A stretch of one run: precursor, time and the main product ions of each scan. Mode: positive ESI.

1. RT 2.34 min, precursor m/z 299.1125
strong (>30%): 143.1056 149.0612 153.0896 157.0631 181.0484 187.0077 193.0912 234.0721 250.0751 261.1051 263.0907 263.1648 277.0714 280.1171 281.1292 283.1796 297.1377 297.1655

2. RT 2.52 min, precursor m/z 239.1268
strong (>30%): 97.0652 99.0439 111.0772 127.0751 163.0759 223.1355 239.1256
medium (5-30%): 95.0496 105.0353 109.0268 109.0642 123.0415 145.0856 147.0826 179.1044 181.0874 197.0279 221.1171

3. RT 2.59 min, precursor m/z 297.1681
strong (>30%): 297.1664
medium (5-30%): 133.0487 145.0430 147.0802 147.1148 152.0417 165.1294 191.1033 197.0473 199.0990 203.0713 210.1151 219.1953 221.0810 233.0833 239.0894 257.2488 272.0910

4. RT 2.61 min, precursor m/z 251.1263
strong (>30%): 251.1259
medium (5-30%): 93.0714 99.0460 107.0863 121.0671 123.0855 125.0978 148.0461 155.0987 159.0473 168.1040 177.0507 185.0367 195.0267 204.1276 210.0517 217.0815 235.1499

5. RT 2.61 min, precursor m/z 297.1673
strong (>30%): 297.1684
medium (5-30%): 83.0870 99.0425 101.0602 107.0902 108.0638 133.0660 149.0604 155.0686 155.1061 173.0982 181.0564 191.0690 203.0730 207.1405 245.1170 263.1666 279.1386

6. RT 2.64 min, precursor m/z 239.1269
strong (>30%): 89.0595 99.0423 105.0326 137.0990 139.1088 163.0752 165.0919 175.1120 181.0829 203.1037 205.1229 220.1102 222.1614 223.0999 223.1320 239.1244
medium (5-30%): 221.0769 221.1155

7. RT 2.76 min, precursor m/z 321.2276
strong (>30%): 107.0866 121.0957 127.1165 143.1068 153.0927 159.1001 161.1137 162.1156 181.0541 182.0476 183.1032 184.1079 189.0850 244.1135 266.1466 267.1584 284.1742 290.1126

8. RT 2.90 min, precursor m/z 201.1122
strong (>30%): 119.0734 139.1084 155.0319 165.0902 171.0948 173.1153 183.1353 184.0888 185.0827 185.1159 191.1141 201.1109
medium (5-30%): 121.1000 124.1198 141.0509 141.0914 166.0903 183.0987

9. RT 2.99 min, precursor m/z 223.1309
strong (>30%): 223.1317
medium (5-30%): 81.0692 93.0713 101.0574 137.0919 141.0913 145.1051 149.0587 150.1040 159.9711 163.1050 165.0926 179.1409 181.1277 189.0952 207.1003 207.1389 221.0680

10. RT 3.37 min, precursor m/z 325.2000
strong (>30%): 123.0819 149.0960 325.1982
medium (5-30%): 99.0468 109.0646 118.0861 125.0961 127.0739 147.1170 165.0914 167.1053 223.1359 231.1738 245.1973 291.1561 309.2023 323.1447 323.1824

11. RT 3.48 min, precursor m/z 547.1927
strong (>30%): 337.1054
medium (5-30%): 133.0811 179.0744 183.1001 233.0781 233.1151 249.1499 265.1417 267.1574 272.0874 277.1024 278.1058 289.1387 305.1393 323.1540 335.1853 338.1080 392.2248

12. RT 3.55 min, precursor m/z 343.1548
strong (>30%): 163.0751
medium (5-30%): 86.0952 105.0337 106.0349 111.0819 121.1009 123.0789 127.0753 133.1055 149.0960 151.1092 173.0936 291.1971 309.1718 309.2057 325.1631 325.2032 327.1727

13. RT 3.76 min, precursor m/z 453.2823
strong (>30%): 451.2668 453.2852
medium (5-30%): 165.0938 217.0835 247.0988 393.2287 416.2475 417.2102 434.2497 435.2714
weak (<5%): 171.1392 192.1478 200.1345 207.1077 279.1920 281.1362 435.1921 436.2712

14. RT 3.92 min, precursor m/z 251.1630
strong (>30%): 251.1650
medium (5-30%): 107.0845 117.0909 145.1053 149.1001 150.1396 151.0727 151.1069 153.0927 153.1246 175.1068 195.0990 197.0474 199.1317 206.1063 219.1101 230.0841 233.1547

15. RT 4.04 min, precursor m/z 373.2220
strong (>30%): 99.0431 101.0301 109.0985 143.0912 149.0582 155.1070 157.0879 165.0952 181.1259 183.0652 207.0705 293.1196 293.2115 352.1345 355.1694 355.2058 357.1927 373.2209

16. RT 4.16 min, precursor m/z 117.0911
strong (>30%): 89.0596 104.2849 117.0940

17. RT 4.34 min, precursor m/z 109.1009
strong (>30%): 109.1007
medium (5-30%): 91.0534

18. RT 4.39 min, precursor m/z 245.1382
strong (>30%): 97.1003 171.1038 209.1555 211.1337 227.1238 245.1417
medium (5-30%): 99.0422 99.0778 106.9612 107.0866 111.0433 123.0989 127.0694 139.0847 159.1027 183.1005 208.9413 211.1568

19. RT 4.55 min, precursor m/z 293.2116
strong (>30%): 109.0994 135.0791 135.1184 136.1231 139.1122 149.0538 167.0780 167.1165 175.1434 193.1599 194.1282 205.1815 230.1622 275.1982 277.0844 277.1493 277.2238 291.1592

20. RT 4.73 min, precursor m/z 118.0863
strong (>30%): 118.0854
medium (5-30%): 112.4152

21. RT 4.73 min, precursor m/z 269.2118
strong (>30%): 95.0862 95.9566 107.0844 121.1087 123.1142 126.0607 137.0968 145.0980 153.0901 210.1208 233.1898 234.0934 235.1660 249.1032 252.2077 253.1778 258.1104 267.1250

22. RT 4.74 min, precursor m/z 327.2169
strong (>30%): 95.0875 123.0789 125.0969 133.0653 139.0775 151.0775 153.0905 165.1259 166.0980 176.0417 185.1303 189.1095 207.2064 209.1682 281.2094 307.2039 309.2042 325.1957

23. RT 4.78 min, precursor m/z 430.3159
strong (>30%): 83.0508 105.0353 123.1172 125.0966 149.0976 155.1074 181.1195 193.1588 227.1298 233.0789 243.1181 245.1386 377.2736 378.2744 393.2679 395.2754 396.2767 397.2613

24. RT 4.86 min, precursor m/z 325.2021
strong (>30%): 99.0420 132.1016 163.1132 187.0974 191.1064 197.1310 223.1329 227.1429 227.1775 230.0929 233.1484 261.1824 263.2051 273.1963 289.1814 290.1858 291.1969 307.1907

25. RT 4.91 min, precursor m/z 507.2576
strong (>30%): 261.1100
medium (5-30%): 149.0611 183.1028 191.0001 213.1180 223.0704 235.0918 262.1156 267.1618 269.1344 317.1770 345.1566 413.6988 504.2603 504.3110 505.2400 505.2816 507.2529

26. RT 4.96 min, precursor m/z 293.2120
strong (>30%): 133.1004 203.1826 211.2045 239.2008 257.2155 275.2036 293.2134
medium (5-30%): 95.0870 107.0838 149.0972 150.0995 151.0801 179.1786 221.1903 223.1302 258.2193 265.0841 277.2153

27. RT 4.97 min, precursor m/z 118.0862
strong (>30%): 118.0868
medium (5-30%): 115.0653

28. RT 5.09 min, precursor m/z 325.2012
strong (>30%): 111.0382 123.0414 123.0767 129.0624 135.0815 151.1142 163.0811 165.0892 173.0976 173.1159 200.1287 239.8646 241.1079 289.1815 307.1888 323.1794 323.2281 325.1968

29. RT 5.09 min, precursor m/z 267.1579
strong (>30%): 267.1569
medium (5-30%): 82.0718 123.0767 148.1186 149.0976 149.1316 165.1285 167.1115 177.1274 189.1320 193.1252 209.1203 221.1656 224.1674 233.1485 249.1495 249.1902 251.2395

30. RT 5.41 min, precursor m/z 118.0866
strong (>30%): 118.0858
medium (5-30%): 88.0251

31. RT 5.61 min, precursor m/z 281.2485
strong (>30%): 81.0665 83.0853 126.0966 131.0739 131.0962 137.0968 141.0939 149.1334 151.1097 151.1461 160.9888 163.1169 175.1464 217.1228 220.1236 245.2226 251.1421 263.2554

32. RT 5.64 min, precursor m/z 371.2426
strong (>30%): 149.0589 371.2419
medium (5-30%): 97.1042 99.0381 125.0950 127.1110 132.1006 137.0920 191.0924 193.1601 194.1006 200.0696 239.9414 242.2016 315.2594 326.6584 337.2366 349.1606

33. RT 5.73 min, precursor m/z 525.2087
strong (>30%): 525.2096
medium (5-30%): 123.0788 141.0936 149.0599 162.9820 175.1109 233.1534 251.1627 259.1676 261.1092 277.1772 280.1988 297.2094 305.0997 337.1065 403.1726 409.1270 507.3055

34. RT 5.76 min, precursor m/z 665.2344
strong (>30%): 337.1042 351.1201
medium (5-30%): 338.1068 352.1235 663.3500
weak (<5%): 95.0511 235.1391 353.0762 353.1281 472.2636 662.3550 663.3917

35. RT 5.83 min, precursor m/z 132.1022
strong (>30%): 86.0959 132.1037
medium (5-30%): 87.0970 113.9676 115.0786

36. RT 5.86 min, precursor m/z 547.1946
strong (>30%): 337.1050
medium (5-30%): 213.1137 217.1431 227.1289 233.0797 261.1102 274.1510 283.1563 317.2017 338.1091 529.3380 545.2820 545.3423
weak (<5%): 111.0788 139.0799 155.0719 245.1412 527.3268

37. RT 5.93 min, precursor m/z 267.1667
strong (>30%): 98.9840 111.1164 155.0479 183.1358 223.2037 231.2079
medium (5-30%): 95.0833 99.0400 113.0588 151.1531 205.1909 207.1003 211.1136 231.2260 249.1871 251.1919 254.1431 263.2322

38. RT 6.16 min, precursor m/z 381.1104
strong (>30%): 381.1080
medium (5-30%): 93.0695 99.0441 113.0992 146.1080 149.0598 182.1227 213.1168 239.1572 288.2297 319.2252 319.2678 361.2280 363.2574 363.3046 364.2409 364.3131 372.7195

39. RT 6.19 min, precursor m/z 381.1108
strong (>30%): 381.1093
medium (5-30%): 91.0554 105.0699 133.1042 164.0803 183.1703 203.1801 213.1514 292.0522 307.2393 325.9439 330.2755 343.2282 347.2133 363.2133 363.3043 365.2278 379.3376

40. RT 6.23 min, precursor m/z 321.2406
strong (>30%): 321.2402
medium (5-30%): 86.0355 97.0970 107.0845 115.0781 147.0875 168.1437 179.1412 191.0362 193.1603 206.1549 245.2221 259.2104 281.2496 303.2327 303.7132 319.1967 319.2245

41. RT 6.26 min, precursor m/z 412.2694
strong (>30%): 95.0852 105.0347 107.0844 117.0884 139.1097 149.0611 157.1212 163.0747 193.0137 239.1291 240.1312 271.1833 271.2618
medium (5-30%): 135.1207 147.1138 184.8987 200.1539 223.1357

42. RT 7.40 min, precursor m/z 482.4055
strong (>30%): 85.0683 93.0695 112.1204 113.1330 147.1152 189.1205 204.1561 235.2507 283.1742 337.1090 381.3562 440.3845 445.3658 465.3801 466.3806 480.3538 480.3892 482.4028

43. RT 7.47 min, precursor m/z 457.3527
strong (>30%): 457.3527
medium (5-30%): 97.0324 111.1142 147.1161 162.1354 191.1896 203.1458 243.2161 271.1563 271.2486 283.2473 313.2750 346.1617 377.7050 396.3755 439.3408 441.3306 455.3527

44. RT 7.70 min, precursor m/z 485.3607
strong (>30%): 95.0852 213.1183 231.1217 283.1791 313.2759 425.3418 453.3169 466.3816 467.3800 469.3461 483.3019 483.3664 483.4105 485.3563
medium (5-30%): 113.9016 161.0937 191.1758 374.8361

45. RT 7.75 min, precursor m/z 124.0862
strong (>30%): 124.0881
medium (5-30%): 81.0020 83.0671 93.0657 105.0332
weak (<5%): 112.0236

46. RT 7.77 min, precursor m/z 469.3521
strong (>30%): 453.3287 469.3528
medium (5-30%): 95.0852 109.1030 123.1164 157.0839 161.1298 175.1002 203.1772 232.1297 240.1539 275.0367 295.2404 419.3543 451.3606 452.3699 454.3424 467.3473

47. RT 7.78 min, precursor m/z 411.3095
strong (>30%): 411.3055
medium (5-30%): 97.1031 100.1132 121.0988 135.1161 168.0378 187.0756 198.0950 208.1000 233.0270 239.1754 291.2747 373.2604 380.2129 384.3287 392.3117 393.3569 409.2648

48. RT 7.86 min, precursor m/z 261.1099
strong (>30%): 261.1096
medium (5-30%): 133.1063 136.0534 139.0749 142.9912 161.1372 167.0779 167.1061 179.1461 179.1754 209.1592 225.1509 227.1590 232.1294 243.1727
weak (<5%): 91.1122 153.0013 249.9646

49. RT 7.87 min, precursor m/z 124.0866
strong (>30%): 124.0871
medium (5-30%): 83.9607

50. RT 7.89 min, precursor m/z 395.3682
strong (>30%): 195.1257 377.3251 393.3002 393.3455 395.3682
medium (5-30%): 81.0724 97.0990 130.9980 133.1025 147.1166 149.1305 165.0772 165.1666 191.0001 201.1605 285.8145 317.2848 378.3370

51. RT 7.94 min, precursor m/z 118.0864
strong (>30%): 118.0868
medium (5-30%): 77.3531

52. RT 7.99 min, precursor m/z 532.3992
strong (>30%): 132.1016 217.1488 239.1268 377.3279 395.3283 455.3506 515.3776 516.3751 532.3928
medium (5-30%): 139.1130 151.0799 165.0952 229.2012 377.2419 396.3498 495.3720 528.3816 529.3527

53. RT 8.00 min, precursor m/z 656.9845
strong (>30%): 99.0802 115.0753 117.0917 133.0854 157.1187 175.1330 204.1560 211.0959 215.1448 233.1744 244.1655 262.1903 291.2201 338.1115 371.2408 390.2542 654.4478 655.3896

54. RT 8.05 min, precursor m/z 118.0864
strong (>30%): 118.0870
weak (<5%): 94.4496

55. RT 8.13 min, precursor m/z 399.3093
strong (>30%): 399.3064
medium (5-30%): 134.1106 135.1069 136.1208 166.1672 171.1118 193.1519 196.1443 200.9985 203.1829 213.1630 217.0814 249.2238 265.1452 274.2593 381.3229 397.3196 397.3622

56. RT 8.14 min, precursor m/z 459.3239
strong (>30%): 459.3236
medium (5-30%): 423.3396 444.3101 457.3073 457.3448
weak (<5%): 97.1025 113.1012 127.1074 151.1117 155.1061 193.0948 377.2536 415.3531 423.3760 425.3473 428.9503 441.2481 445.3076

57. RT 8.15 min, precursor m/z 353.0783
strong (>30%): 107.0844 109.0981 111.1311 163.0760 167.1397 191.1789 195.1183 228.8463 255.1806 280.2435 289.2563 331.3002 332.2970 335.3150 336.3105 351.2221 351.2698 353.0736

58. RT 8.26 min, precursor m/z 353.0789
strong (>30%): 115.1141 151.0993 152.1032 273.1870 275.3102 281.2524 331.3020 351.2180
medium (5-30%): 85.9468 97.0990 111.0661 112.1244 145.8723 160.1245 215.1817 237.2209 334.9518 350.9716

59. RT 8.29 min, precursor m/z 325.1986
strong (>30%): 267.2680 285.2790 325.1951
medium (5-30%): 83.0832 87.0430 89.0575 91.0571 95.0861 99.0438 115.0756 154.1245 227.0691 227.7795 229.2158 286.2993 303.2829 323.2250 323.2751

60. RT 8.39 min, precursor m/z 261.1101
strong (>30%): 261.1117
medium (5-30%): 95.9974 125.0561 160.0893 191.1403 207.1605 209.1566 216.1218 227.1684 259.1108
weak (<5%): 111.8763 228.1671 243.0862 259.1332

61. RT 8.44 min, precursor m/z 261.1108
strong (>30%): 261.1101
medium (5-30%): 79.9961 109.1099 131.0323 139.0752 165.1260 170.1264 178.1315 183.0869 186.0684 204.1077 204.1560 207.1413 209.1510 215.1004 225.1507 243.1732 252.7478

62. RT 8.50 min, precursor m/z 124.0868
strong (>30%): 124.0871
medium (5-30%): 123.0933 123.9692 124.0371
weak (<5%): 123.0502 124.1308

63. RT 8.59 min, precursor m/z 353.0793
strong (>30%): 114.0905 135.0052 139.1078 174.1582 196.2221 216.9144 223.1743 254.1336 289.2121 291.1693 293.1638 307.2460 319.2956 325.2657 335.2611 351.2143 351.2584 353.0788

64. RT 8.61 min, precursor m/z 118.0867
strong (>30%): 85.0242 118.0860

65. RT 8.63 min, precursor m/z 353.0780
strong (>30%): 210.1062 334.3206 351.2140
medium (5-30%): 87.0468 101.0621 173.1549 195.1459 216.9172 223.9291 240.0952 261.1047 303.1655 307.2459 308.1350 308.2607 309.0849 313.2470 314.0567

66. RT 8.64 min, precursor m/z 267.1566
strong (>30%): 123.0788 267.1573
medium (5-30%): 83.0833 107.0823 148.1233 149.0901 166.1183 167.0984 195.0320 197.1085 209.1133 226.2553 233.0784 249.1482 255.9557
weak (<5%): 114.0565 123.0964

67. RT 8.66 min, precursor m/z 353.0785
strong (>30%): 351.2127 353.0782
medium (5-30%): 99.0438 125.1359 143.1005 152.1051 187.1514 213.1191 216.9229 251.1098 254.1365 266.0939 332.0112 334.2752 335.2353 335.2863 340.8563 351.1574

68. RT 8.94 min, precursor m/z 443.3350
strong (>30%): 443.3334
medium (5-30%): 104.0575 124.0820 143.1101 158.0734 179.0663 189.0846 191.1759 205.1948 263.2967 333.1029 349.0042 379.3293 389.1678 424.3839 425.3247 427.3730 441.3118

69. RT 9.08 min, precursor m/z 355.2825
strong (>30%): 355.2849
medium (5-30%): 133.0861 141.1294 181.9458 197.1035 198.9749 216.9257 232.1029 260.9930 273.9637 284.2246 298.2509 311.2177 322.8976 323.1942 339.3179 353.0783 353.2628

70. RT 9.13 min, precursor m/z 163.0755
strong (>30%): 105.0324 117.9595 147.0824 163.0777
medium (5-30%): 103.0501 106.8500 107.0576
weak (<5%): 142.8748

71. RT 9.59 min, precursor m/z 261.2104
strong (>30%): 261.2108
medium (5-30%): 149.1888 167.1653 176.1831 183.8223 188.1987 193.1651 208.2171 210.2359 221.2415 227.2539 243.2508 244.2099

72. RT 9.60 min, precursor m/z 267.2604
strong (>30%): 267.2577
medium (5-30%): 80.9829 99.0187 124.1319 125.1085 129.8312 150.1471 152.0779 167.1678 179.1724 199.2023 208.1568 223.2422 224.2057 225.2011 231.2321 233.1164 249.2387

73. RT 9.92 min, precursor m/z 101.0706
strong (>30%): 101.0710
medium (5-30%): 97.4930

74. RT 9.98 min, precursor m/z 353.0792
strong (>30%): 351.2093 353.0800
medium (5-30%): 97.1069 110.9761 136.0721 151.0981 158.9243 169.1269 209.9104 230.1340 238.7697 241.0295 251.0786 259.8600 308.9138 329.2790 337.1638 351.2622

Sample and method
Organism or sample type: Homo sapiens
Mass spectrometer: maXis
Preparation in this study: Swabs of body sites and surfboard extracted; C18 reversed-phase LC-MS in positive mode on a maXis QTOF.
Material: surfboard surface swab
Method: C18 reversed phase, positive mode, maXis
Study: Surferbiome Ireland
MassIVE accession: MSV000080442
